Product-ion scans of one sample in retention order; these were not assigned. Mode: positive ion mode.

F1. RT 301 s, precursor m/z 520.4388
# large, 30-100%
458.4241	485.3594
# medium, 5-30%
174.1480	325.3113	354.3734	428.3945	446.3730
# small, 0-5%
88.1112	428.3697	429.3731

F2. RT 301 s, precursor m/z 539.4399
# large, 30-100%
458.4224	485.3582
# medium, 5-30%
149.0984	174.1440	325.3152	354.3734	428.3941	446.3727	520.3552	522.4167

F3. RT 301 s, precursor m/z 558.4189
# large, 30-100%
458.4215	485.3618
# medium, 5-30%
191.1050	252.1222	325.3120	354.3751	428.3900	522.4241	539.4602	539.4910

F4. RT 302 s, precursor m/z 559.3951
# large, 30-100%
458.4249	485.3599	522.4213
# medium, 5-30%
191.1052	354.3672	446.3694	520.3470	539.4520	539.4891	541.3972

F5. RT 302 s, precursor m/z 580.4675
# large, 30-100%
301.1432	302.1436	458.4170	485.3704	558.4263	580.4756
# medium, 5-30%
522.4136	539.4926	559.4469	559.4662

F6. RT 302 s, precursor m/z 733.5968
# large, 30-100%
514.4626	638.4568	675.5464	697.5294
# medium, 5-30%
184.0728	733.6003

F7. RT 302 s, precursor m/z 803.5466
# large, 30-100%
184.0728	675.5474	752.5267	785.5917
# medium, 5-30%
413.2672	638.4562	697.5334	733.5983
# small, 0-5%
185.0760	514.4622

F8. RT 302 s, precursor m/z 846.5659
# large, 30-100%
675.5436	752.5252	785.5925	803.5999
# medium, 5-30%
184.0736	413.2673	697.5314	846.5664
# small, 0-5%
185.0770	638.4475

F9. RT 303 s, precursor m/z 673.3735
# large, 30-100%
608.4650
# medium, 5-30%
184.0736	340.3596
# small, 0-5%
491.3950	590.4411	590.4620

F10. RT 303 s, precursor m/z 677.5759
# large, 30-100%
184.0731	185.0761	608.4683
# medium, 5-30%
186.0778	340.3573
# small, 0-5%
590.4612	659.5412

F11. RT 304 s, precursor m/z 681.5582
# large, 30-100%
677.5529	681.5535
# medium, 5-30%
184.0732	185.0760	622.4807
# small, 0-5%
186.0772	498.4855	608.4655	621.3079

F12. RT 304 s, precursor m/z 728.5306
# large, 30-100%
184.0727	677.5495	681.5502	728.5262
# medium, 5-30%
498.4878	621.3101	622.4814	681.3733
# small, 0-5%
468.4720	608.4685

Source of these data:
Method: QTOF positive mode
Run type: pooled QC
Study: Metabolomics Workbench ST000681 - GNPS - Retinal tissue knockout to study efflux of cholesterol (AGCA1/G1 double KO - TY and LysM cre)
